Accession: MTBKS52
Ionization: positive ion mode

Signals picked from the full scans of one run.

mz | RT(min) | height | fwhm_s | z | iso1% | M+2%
158.958 | 12.96 | 3.7e1 | 5 | - | - | -
386.290 | 12.96 | 2.3e1 | 4 | - | - | -
112.511 | 12.98 | 2.6e1 | 3 | - | - | -
182.963 | 13.00 | 3.5e1 | 3 | - | - | -
154.968 | 13.01 | 2.4e1 | 9 | - | - | -
243.881 | 13.02 | 3.1e1 | 4 | - | - | -
386.293 | 13.02 | 2.3e1 | 5 | - | - | -
140.952 | 13.02 | 1.4e1 | 7 | - | - | -
182.958 | 13.03 | 3.6e1 | 6 | - | - | -
223.985 | 13.03 | 2.3e1 | 9 | - | - | -
128.949 | 13.04 | 1.8e1 | 17 | - | - | -
341.263 | 13.06 | 5.1e1 | 17 | - | - | -
158.962 | 13.06 | 3.4e1 | 3 | - | - | -
140.991 | 13.06 | 3.3e1 | 9 | - | - | -
509.272 | 13.06 | 2.5e1 | 5 | - | - | -
157.082 | 13.06 | 2.2e1 | 8 | - | - | -
101.071 | 13.06 | 1.6e1 | 6 | - | - | -
125.966 | 13.06 | 1.4e1 | 3 | - | - | -
263.241 | 13.06 | 1.4e1 | 6 | - | - | -
143.958 | 13.07 | 5.6e1 | 23 | - | - | -
115.963 | 13.07 | 3.4e1 | 22 | - | - | -
112.516 | 13.07 | 3.0e1 | 18 | - | - | -
340.353 | 13.07 | 2.8e1 | 3 | - | - | -
145.953 | 13.07 | 2.4e1 | 19 | - | - | -
100.010 | 13.07 | 1.9e1 | 25 | - | - | -
363.300 | 13.07 | 1.6e1 | 6 | - | - | -
113.012 | 13.08 | 2.6e1 | 21 | - | - | -
417.233 | 13.09 | 3.1e1 | 3 | - | - | -
142.989 | 13.09 | 2.0e1 | 12 | - | - | -
186.978 | 13.10 | 3.7e1 | 6 | - | - | -
243.878 | 13.12 | 2.2e1 | 5 | - | - | -
491.162 | 13.13 | 2.2e1 | 12 | - | - | -
137.964 | 13.13 | 1.5e1 | 8 | - | - | -
531.255 | 13.14 | 3.5e1 | 7 | - | - | -
141.980 | 13.14 | 2.9e1 | 4 | - | - | -
895.474 | 13.14 | 2.3e1 | 8 | - | - | -
140.954 | 13.15 | 1.5e1 | 4 | - | - | -
256.909 | 13.15 | 1.3e1 | 6 | - | - | -
139.986 | 13.17 | 7.0e1 | 35 | - | - | -
419.272 | 13.18 | 1.3e1 | 3 | - | - | -
113.014 | 13.18 | 2.5e1 | 13 | - | - | -
157.082 | 13.18 | 2.1e1 | 6 | - | - | -
526.420 | 13.18 | 1.8e1 | 7 | - | - | -
141.960 | 13.19 | 5.8e1 | 8 | - | - | -
245.880 | 13.20 | 1.4e1 | 8 | - | - | -
300.975 | 13.20 | 1.3e1 | 4 | - | - | -
111.515 | 13.21 | 4.5e1 | 7 | - | - | -
457.228 | 13.21 | 3.9e1 | 3 | - | - | -
435.245 | 13.21 | 2.8e1 | 6 | - | - | -
487.348 | 13.22 | 2.7e1 | 6 | - | - | -
536.187 | 13.22 | 1.7e1 | 5 | - | - | -
184.981 | 13.23 | 5.4e1 | 16 | - | - | -
154.964 | 13.23 | 1.8e1 | 8 | - | - | -
312.252 | 13.24 | 6.8e1 | 4 | - | - | -
178.992 | 13.24 | 1.2e1 | 7 | - | - | -
101.068 | 13.25 | 1.8e1 | 5 | - | - | -
506.247 | 13.26 | 5.0e1 | 6 | - | - | -
243.882 | 13.26 | 3.2e1 | 7 | - | - | -
917.509 | 13.26 | 1.7e1 | 11 | - | - | -
541.177 | 13.27 | 3.3e1 | 7 | - | - | -
186.965 | 13.27 | 2.8e1 | 4 | - | - | -
340.354 | 13.28 | 4.4e1 | 8 | - | - | -
113.963 | 13.28 | 2.5e1 | 9 | - | - | -
270.091 | 13.29 | 4.1e1 | 7 | - | - | -
531.379 | 13.29 | 3.9e1 | 5 | - | - | -
537.187 | 13.29 | 3.1e1 | 10 | - | - | -
157.081 | 13.29 | 2.0e1 | 12 | - | - | -
137.963 | 13.29 | 1.7e1 | 6 | - | - | -
987.498 | 13.29 | 1.7e1 | 5 | - | - | -
418.244 | 13.29 | 1.3e1 | 6 | - | - | -
139.988 | 13.30 | 5.9e1 | 5 | - | - | -
457.220 | 13.32 | 3.7e1 | 6 | 1 | 27 | -
302.978 | 13.33 | 4.1e1 | 6 | - | - | -
140.994 | 13.34 | 3.5e1 | 15 | - | - | -
115.960 | 13.34 | 2.2e1 | 6 | - | - | -
271.098 | 13.34 | 2.1e1 | 6 | - | - | -
101.071 | 13.34 | 1.6e1 | 7 | - | - | -
435.239 | 13.35 | 2.2e1 | 8 | - | - | -
527.228 | 13.35 | 1.7e1 | 3 | - | - | -
483.262 | 13.36 | 7.1e1 | 15 | - | - | -
270.095 | 13.36 | 3.7e1 | 5 | - | - | -
113.960 | 13.36 | 2.9e1 | 14 | - | - | -
988.496 | 13.36 | 1.3e1 | 3 | - | - | -
338.270 | 13.37 | 2.7e1 | 10 | - | - | -
271.090 | 13.38 | 2.2e1 | 12 | - | - | -
987.507 | 13.38 | 1.8e1 | 6 | - | - | -
965.518 | 13.39 | 2.6e1 | 7 | - | - | -
491.154 | 13.39 | 1.8e1 | 4 | - | - | -
506.244 | 13.40 | 5.8e1 | 3 | - | - | -
182.958 | 13.40 | 4.3e1 | 5 | - | - | -
487.354 | 13.40 | 4.3e1 | 4 | - | - | -
302.970 | 13.40 | 3.8e1 | 13 | - | - | -
115.964 | 13.40 | 2.6e1 | 6 | - | - | -
458.232 | 13.40 | 1.3e1 | 3 | - | - | -
112.513 | 13.41 | 2.7e1 | 10 | - | - | -
144.980 | 13.41 | 1.6e1 | 8 | - | - | -
536.176 | 13.42 | 2.6e1 | 5 | - | - | -
140.994 | 13.43 | 4.0e1 | 3 | - | - | -
290.606 | 13.43 | 2.4e1 | 6 | - | - | -
488.356 | 13.43 | 1.8e1 | 8 | - | - | -
137.960 | 13.43 | 1.3e1 | 6 | - | - | -
509.277 | 13.43 | 1.3e1 | 8 | - | - | -
139.984 | 13.44 | 7.1e1 | 18 | - | - | -
417.235 | 13.44 | 4.6e1 | 16 | - | - | -
141.956 | 13.44 | 4.1e1 | 8 | - | - | -
448.249 | 13.44 | 3.7e1 | 8 | - | - | -
284.905 | 13.44 | 1.4e1 | 5 | - | - | -
100.011 | 13.45 | 2.2e1 | 7 | - | - | -
165.982 | 13.45 | 2.0e1 | 10 | - | - | -
435.246 | 13.45 | 2.0e1 | 5 | - | - | -
527.234 | 13.45 | 1.7e1 | 4 | - | - | -
453.776 | 13.46 | 1.7e1 | 8 | - | - | -
263.226 | 13.46 | 1.5e1 | 4 | - | - | -
538.171 | 13.46 | 1.5e1 | 6 | - | - | -
182.961 | 13.47 | 4.1e1 | 12 | - | - | -
145.951 | 13.47 | 2.7e1 | 9 | - | - | -
457.224 | 13.48 | 3.1e1 | 3 | - | - | -
112.516 | 13.48 | 3.0e1 | 4 | - | - | -
304.969 | 13.48 | 2.0e1 | 3 | - | - | -
337.273 | 13.49 | 5.7e1 | 7 | - | - | -
448.244 | 13.49 | 2.9e1 | 7 | - | - | -
115.961 | 13.49 | 2.9e1 | 3 | - | - | -
543.173 | 13.49 | 1.2e1 | 7 | - | - | -
444.324 | 13.50 | 1.5e1 | 7 | - | - | -
158.960 | 13.50 | 2.9e1 | 13 | - | - | -
578.178 | 13.51 | 2.8e1 | 7 | - | - | -
487.350 | 13.52 | 3.8e1 | 5 | - | - | -
140.995 | 13.52 | 3.6e1 | 3 | - | - | -
290.607 | 13.52 | 2.8e1 | 12 | - | - | -
138.975 | 13.52 | 1.5e1 | 8 | - | - | -
482.391 | 13.52 | 1.4e1 | 3 | - | - | -
506.252 | 13.53 | 5.8e1 | 17 | - | - | -
399.307 | 13.53 | 1.7e1 | 3 | - | - | -
140.950 | 13.53 | 1.5e1 | 9 | - | - | -
302.974 | 13.54 | 3.8e1 | 12 | - | - | -
341.261 | 13.54 | 1.5e1 | 5 | - | - | -
484.268 | 13.54 | 1.5e1 | 4 | - | - | -
541.174 | 13.56 | 4.8e1 | 18 | - | - | -
110.016 | 13.56 | 2.6e1 | 32 | - | - | -
435.244 | 13.56 | 1.2e1 | 3 | - | - | -
417.231 | 13.58 | 3.2e1 | 7 | - | - | -
223.985 | 13.58 | 2.9e1 | 16 | - | - | -
241.887 | 13.58 | 2.3e1 | 5 | - | - | -
527.234 | 13.59 | 2.1e1 | 4 | - | - | -
100.009 | 13.60 | 2.3e1 | 18 | - | - | -
143.957 | 13.61 | 5.4e1 | 12 | - | - | -
536.185 | 13.61 | 2.0e1 | 3 | - | - | -
141.957 | 13.61 | 3.2e1 | 3 | - | - | -
113.015 | 13.61 | 2.7e1 | 4 | - | - | -
142.991 | 13.61 | 1.7e1 | 6 | - | - | -
182.958 | 13.62 | 3.8e1 | 5 | - | - | -
448.258 | 13.63 | 2.8e1 | 4 | - | - | -
115.966 | 13.64 | 2.9e1 | 11 | - | - | -
537.185 | 13.64 | 2.6e1 | 4 | - | - | -
101.504 | 13.64 | 1.2e1 | 13 | - | - | -
101.071 | 13.65 | 2.1e1 | 10 | - | - | -
483.266 | 13.67 | 4.9e1 | 4 | - | - | -
113.010 | 13.67 | 2.9e1 | 6 | - | - | -
140.992 | 13.69 | 4.3e1 | 9 | - | - | -
537.173 | 13.69 | 3.1e1 | 4 | - | - | -
466.252 | 13.70 | 3.1e1 | 3 | - | - | -
158.962 | 13.70 | 2.4e1 | 7 | - | - | -
639.104 | 13.70 | 1.6e1 | 5 | - | - | -
112.516 | 13.72 | 3.0e1 | 6 | - | - | -
399.307 | 13.72 | 2.6e1 | 5 | - | - | -
531.375 | 13.72 | 1.2e1 | 5 | - | - | -
578.176 | 13.72 | 2.6e1 | 8 | - | - | -
483.255 | 13.74 | 4.5e1 | 2 | - | - | -
965.515 | 13.74 | 2.0e1 | 10 | - | - | -
142.988 | 13.74 | 1.4e1 | 4 | - | - | -
453.795 | 13.74 | 1.2e1 | 3 | - | - | -
312.256 | 13.75 | 7.7e1 | 6 | - | - | -
336.323 | 13.75 | 7.1e1 | 12 | - | - | -
184.980 | 13.75 | 6.0e1 | 4 | - | - | -
466.262 | 13.75 | 3.9e1 | 3 | - | - | -
186.976 | 13.75 | 3.2e1 | 7 | - | - | -
541.175 | 13.76 | 4.2e1 | 9 | - | - | -
376.311 | 13.76 | 3.7e1 | 9 | - | - | -
527.229 | 13.76 | 3.3e1 | 7 | - | - | -
524.366 | 13.76 | 3.1e1 | 5 | - | - | -
537.182 | 13.76 | 2.3e1 | 4 | - | - | -
184.983 | 13.77 | 6.2e1 | 23 | - | - | -
101.069 | 13.78 | 2.4e1 | 23 | - | - | -
304.973 | 13.78 | 2.0e1 | 8 | - | - | -
182.959 | 13.78 | 4.1e1 | 6 | - | - | -
117.956 | 13.78 | 1.2e1 | 5 | - | - | -
524.358 | 13.79 | 3.2e1 | 6 | - | - | -
241.883 | 13.79 | 2.1e1 | 5 | - | - | -
142.992 | 13.79 | 1.8e1 | 5 | - | - | -
484.273 | 13.80 | 1.7e1 | 4 | - | - | -
386.291 | 13.80 | 1.3e1 | 3 | - | - | -
313.258 | 13.81 | 1.4e1 | 6 | - | - | -
539.178 | 13.82 | 7.5e1 | 5 | - | - | -
140.992 | 13.83 | 4.0e1 | 14 | - | - | -
429.314 | 13.83 | 3.3e1 | 7 | - | - | -
417.236 | 13.83 | 3.3e1 | 7 | - | - | -
545.383 | 13.83 | 2.6e1 | 11 | - | - | -
243.883 | 13.84 | 3.9e1 | 5 | - | - | -
290.602 | 13.84 | 1.7e1 | 3 | - | - | -
452.402 | 13.84 | 1.4e1 | 4 | - | - | -
385.290 | 13.85 | 2.8e1 | 7 | - | - | -
457.223 | 13.86 | 2.0e1 | 3 | - | - | -
443.332 | 13.87 | 2.4e1 | 6 | - | - | -
100.008 | 13.87 | 2.4e1 | 29 | - | - | -
165.984 | 13.88 | 1.9e1 | 10 | - | - | -
111.978 | 13.88 | 1.3e1 | 7 | - | - | -
115.962 | 13.89 | 3.3e1 | 19 | - | - | -
117.959 | 13.89 | 1.4e1 | 6 | - | - | -
113.012 | 13.90 | 3.5e1 | 11 | - | - | -
223.985 | 13.90 | 3.4e1 | 8 | - | - | -
113.959 | 13.90 | 1.7e1 | 15 | - | - | -
112.517 | 13.91 | 3.2e1 | 11 | - | - | -
284.903 | 13.92 | 1.9e1 | 4 | - | - | -
594.588 | 13.93 | 1.4e1 | 3 | - | - | -
184.982 | 13.95 | 7.4e1 | 47 | - | - | -
337.264 | 13.96 | 2.4e1 | 5 | - | - | -
110.014 | 13.96 | 2.1e1 | 4 | - | - | -
506.243 | 13.96 | 1.7e1 | 3 | - | - | -
620.607 | 13.96 | 1.5e1 | 4 | - | - | -
143.956 | 13.97 | 6.5e1 | 38 | - | - | -
182.962 | 13.97 | 4.9e1 | 14 | - | - | -
158.958 | 13.97 | 1.9e1 | 8 | - | - | -
186.976 | 13.98 | 3.6e1 | 8 | - | - | -
110.017 | 13.98 | 1.9e1 | 6 | - | - | -
568.574 | 13.98 | 1.2e1 | 6 | - | - | -
751.493 | 14.00 | 1.5e1 | 6 | - | - | -
271.088 | 14.01 | 1.3e1 | 4 | - | - | -
466.259 | 14.02 | 3.8e1 | 4 | - | - | -
337.276 | 14.02 | 2.3e1 | 5 | - | - | -
575.407 | 14.02 | 1.8e1 | 6 | - | - | -
182.958 | 14.04 | 4.8e1 | 9 | - | - | -
531.374 | 14.04 | 1.9e1 | 7 | - | - | -
578.170 | 14.04 | 1.5e1 | 4 | - | - | -
137.966 | 14.04 | 1.5e1 | 5 | - | - | -
619.428 | 14.04 | 1.5e1 | 5 | - | - | -
140.989 | 14.05 | 4.2e1 | 9 | - | - | -
145.954 | 14.05 | 2.9e1 | 15 | - | - | -
115.965 | 14.05 | 3.0e1 | 3 | - | - | -
158.961 | 14.05 | 2.0e1 | 6 | - | - | -
311.251 | 14.06 | 7.8e1 | 3 | - | - | -
399.297 | 14.06 | 1.8e1 | 5 | - | - | -
453.781 | 14.06 | 1.7e1 | 4 | - | - | -
487.094 | 14.06 | 1.3e1 | 4 | - | - | -
111.517 | 14.07 | 5.4e1 | 42 | - | - | -
112.515 | 14.07 | 3.3e1 | 19 | - | - | -
138.974 | 14.07 | 1.3e1 | 5 | - | - | -
157.084 | 14.08 | 2.7e1 | 7 | - | - | -
113.014 | 14.09 | 3.6e1 | 17 | - | - | -
483.271 | 14.09 | 2.9e1 | 5 | - | - | -
375.291 | 14.09 | 1.3e1 | 5 | - | - | -
522.494 | 14.09 | 1.3e1 | 7 | - | - | -
270.086 | 14.10 | 4.8e1 | 6 | - | - | -
443.331 | 14.10 | 2.3e1 | 3 | - | - | -
527.217 | 14.10 | 1.7e1 | 4 | - | - | -
526.416 | 14.10 | 1.5e1 | 6 | - | - | -
110.015 | 14.11 | 1.7e1 | 8 | - | - | -
271.589 | 14.11 | 1.2e1 | 6 | - | - | -
466.260 | 14.13 | 6.0e1 | 4 | 1 | 34 | -
506.244 | 14.13 | 5.0e1 | 8 | - | - | -
142.988 | 14.13 | 2.6e1 | 8 | - | - | -
457.217 | 14.13 | 1.5e1 | 6 | - | - | -
663.448 | 14.13 | 1.3e1 | 6 | - | - | -
374.298 | 14.14 | 7.6e1 | 7 | - | - | -
243.882 | 14.14 | 3.3e1 | 4 | - | - | -
536.495 | 14.14 | 1.5e1 | 3 | - | - | -
448.250 | 14.15 | 6.2e1 | 12 | - | - | -
506.253 | 14.15 | 5.2e1 | 11 | - | - | -
483.265 | 14.15 | 3.1e1 | 8 | - | - | -
157.079 | 14.15 | 2.4e1 | 5 | - | - | -
550.521 | 14.15 | 1.8e1 | 6 | - | - | -
965.520 | 14.15 | 1.5e1 | 5 | - | - | -
311.252 | 14.16 | 7.2e1 | 8 | - | - | -
337.144 | 14.16 | 4.6e1 | 6 | - | - | -
352.317 | 14.16 | 4.2e1 | 5 | - | - | -
333.140 | 14.16 | 1.8e1 | 5 | - | - | -
417.221 | 14.16 | 1.7e1 | 5 | - | - | -
632.599 | 14.16 | 1.6e1 | 8 | - | - | -
571.454 | 14.16 | 1.6e1 | 5 | - | - | -
592.564 | 14.16 | 1.4e1 | 3 | - | - | -
590.548 | 14.16 | 1.4e1 | 6 | - | - | -
751.489 | 14.16 | 1.3e1 | 9 | - | - | -
270.091 | 14.17 | 5.8e1 | 26 | 2 | 30 | -
113.010 | 14.17 | 2.8e1 | 4 | - | - | -
312.262 | 14.17 | 2.2e1 | 5 | - | - | -
478.430 | 14.17 | 1.8e1 | 6 | - | - | -
144.981 | 14.17 | 1.7e1 | 6 | - | - | -
101.505 | 14.17 | 1.3e1 | 6 | - | - | -
399.287 | 14.18 | 2.0e1 | 5 | - | - | -
542.184 | 14.18 | 1.4e1 | 4 | - | - | -
332.137 | 14.19 | 1.5e1 | 4 | - | - | -
606.576 | 14.19 | 1.4e1 | 5 | - | - | -
578.172 | 14.19 | 1.3e1 | 6 | - | - | -
141.974 | 14.20 | 5.7e1 | 4 | - | - | -
449.350 | 14.20 | 1.8e1 | 4 | - | - | -
648.614 | 14.21 | 1.4e1 | 3 | - | - | -
417.235 | 14.22 | 1.6e1 | 5 | - | - | -
113.962 | 14.22 | 1.4e1 | 8 | - | - | -
141.953 | 14.22 | 1.8e1 | 3 | - | - | -
143.070 | 14.22 | 1.3e1 | 9 | - | - | -
564.562 | 14.23 | 1.7e1 | 3 | - | - | -
536.500 | 14.23 | 1.3e1 | 7 | - | - | -
527.222 | 14.24 | 2.3e1 | 18 | - | - | -
165.986 | 14.24 | 1.5e1 | 7 | - | - | -
464.408 | 14.24 | 1.4e1 | 3 | - | - | -
140.993 | 14.25 | 3.4e1 | 4 | - | - | -
508.254 | 14.25 | 1.9e1 | 4 | - | - | -
574.526 | 14.25 | 1.7e1 | 4 | - | - | -
182.958 | 14.26 | 4.8e1 | 7 | - | - | -
566.549 | 14.26 | 2.2e1 | 15 | - | - | -
550.516 | 14.26 | 1.9e1 | 6 | - | - | -
138.973 | 14.26 | 1.8e1 | 4 | - | - | -
165.979 | 14.26 | 1.4e1 | 5 | - | - | -
476.408 | 14.26 | 1.3e1 | 4 | - | - | -
664.664 | 14.26 | 1.3e1 | 5 | - | - | -
733.442 | 14.27 | 3.8e1 | 6 | - | - | -
271.088 | 14.27 | 2.9e1 | 4 | - | - | -
145.952 | 14.27 | 2.5e1 | 4 | - | - | -
496.467 | 14.27 | 1.6e1 | 9 | - | - | -
580.199 | 14.27 | 1.7e1 | 5 | - | - | -
531.386 | 14.28 | 3.8e1 | 7 | - | - | -
506.465 | 14.29 | 2.0e1 | 14 | - | - | -
571.462 | 14.29 | 2.0e1 | 12 | - | - | -
158.960 | 14.29 | 1.9e1 | 7 | - | - | -
564.528 | 14.29 | 1.6e1 | 5 | - | - | -
466.254 | 14.30 | 6.5e1 | 17 | - | - | -
100.007 | 14.30 | 1.7e1 | 8 | - | - | -
639.109 | 14.30 | 1.6e1 | 5 | - | - | -
562.518 | 14.30 | 1.3e1 | 4 | - | - | -
540.180 | 14.31 | 3.0e1 | 9 | - | - | -
141.983 | 14.32 | 3.9e1 | 8 | - | - | -
633.390 | 14.33 | 1.7e1 | 5 | - | - | -
554.553 | 14.33 | 1.5e1 | 6 | - | - | -
520.469 | 14.33 | 1.3e1 | 5 | - | - | -
548.511 | 14.34 | 1.8e1 | 5 | - | - | -
223.985 | 14.35 | 3.0e1 | 6 | - | - | -
117.957 | 14.35 | 1.5e1 | 9 | - | - | -
506.248 | 14.36 | 5.9e1 | 17 | - | - | -
142.990 | 14.36 | 2.1e1 | 8 | - | - | -
467.266 | 14.37 | 5.0e1 | 14 | - | - | -
141.950 | 14.37 | 2.2e1 | 4 | - | - | -
270.592 | 14.37 | 1.5e1 | 5 | - | - | -
541.194 | 14.38 | 6.9e1 | 4 | - | - | -
111.517 | 14.38 | 5.2e1 | 12 | - | - | -
112.515 | 14.38 | 3.9e1 | 20 | - | - | -
482.448 | 14.38 | 3.0e1 | 5 | - | - | -
466.435 | 14.38 | 2.5e1 | 5 | - | - | -
101.069 | 14.38 | 3.2e1 | 26 | - | - | -
113.011 | 14.38 | 2.5e1 | 6 | - | - | -
582.603 | 14.38 | 2.0e1 | 5 | - | - | -
658.618 | 14.38 | 1.8e1 | 4 | - | - | -
464.416 | 14.38 | 1.8e1 | 9 | - | - | -
290.606 | 14.38 | 1.5e1 | 7 | - | - | -
448.249 | 14.39 | 6.4e1 | 10 | - | - | -
466.255 | 14.39 | 6.2e1 | 11 | - | - | -
140.992 | 14.39 | 5.0e1 | 29 | - | - | -
443.327 | 14.39 | 3.6e1 | 13 | - | - | -
110.014 | 14.39 | 2.3e1 | 6 | - | - | -
552.535 | 14.39 | 1.7e1 | 4 | - | - | -
624.643 | 14.39 | 1.7e1 | 10 | - | - | -
562.530 | 14.39 | 1.7e1 | 4 | - | - | -
314.274 | 14.40 | 5.2e1 | 25 | - | - | -
355.270 | 14.40 | 2.6e1 | 3 | - | - | -
565.545 | 14.42 | 1.5e1 | 3 | - | - | -
291.603 | 14.43 | 1.7e1 | 6 | - | - | -
608.597 | 14.44 | 1.4e1 | 5 | - | - | -
547.498 | 14.44 | 1.3e1 | 5 | - | - | -
243.878 | 14.44 | 4.6e1 | 7 | - | - | -
483.264 | 14.44 | 2.9e1 | 5 | - | - | -
113.014 | 14.44 | 2.4e1 | 4 | - | - | -
512.494 | 14.44 | 1.9e1 | 4 | - | - | -
304.968 | 14.44 | 1.9e1 | 10 | - | - | -
378.345 | 14.44 | 1.4e1 | 4 | - | - | -
440.422 | 14.44 | 1.3e1 | 4 | - | - | -
592.575 | 14.45 | 1.9e1 | 6 | - | - | -
534.487 | 14.45 | 1.7e1 | 7 | - | - | -
518.459 | 14.46 | 1.7e1 | 3 | - | - | -
527.215 | 14.47 | 2.3e1 | 11 | - | - | -
529.242 | 14.47 | 2.1e1 | 8 | - | - | -
590.540 | 14.47 | 2.0e1 | 4 | - | - | -
245.881 | 14.47 | 2.0e1 | 4 | - | - | -
566.540 | 14.48 | 2.4e1 | 4 | - | - | -
520.483 | 14.48 | 2.2e1 | 7 | - | - | -
622.609 | 14.48 | 1.9e1 | 5 | - | - | -
142.989 | 14.49 | 2.2e1 | 16 | - | - | -
284.907 | 14.49 | 2.0e1 | 5 | - | - | -
541.191 | 14.49 | 7.2e1 | 40 | - | - | -
508.269 | 14.49 | 4.3e1 | 11 | - | - | -
550.514 | 14.49 | 2.8e1 | 2 | - | - | -
522.490 | 14.49 | 2.1e1 | 6 | - | - | -
492.442 | 14.49 | 1.9e1 | 5 | - | - | -
352.319 | 14.49 | 1.8e1 | 4 | - | - | -
537.182 | 14.50 | 2.1e1 | 2 | - | - | -
646.607 | 14.50 | 1.4e1 | 2 | - | - | -
478.430 | 14.51 | 1.9e1 | 12 | - | - | -
578.560 | 14.52 | 2.4e1 | 6 | - | - | -
576.538 | 14.52 | 2.1e1 | 5 | - | - | -
312.259 | 14.52 | 1.8e1 | 6 | - | - | -
399.298 | 14.52 | 1.6e1 | 3 | - | - | -
101.008 | 14.52 | 1.3e1 | 10 | - | - | -
367.181 | 14.53 | 2.3e1 | 6 | - | - | -
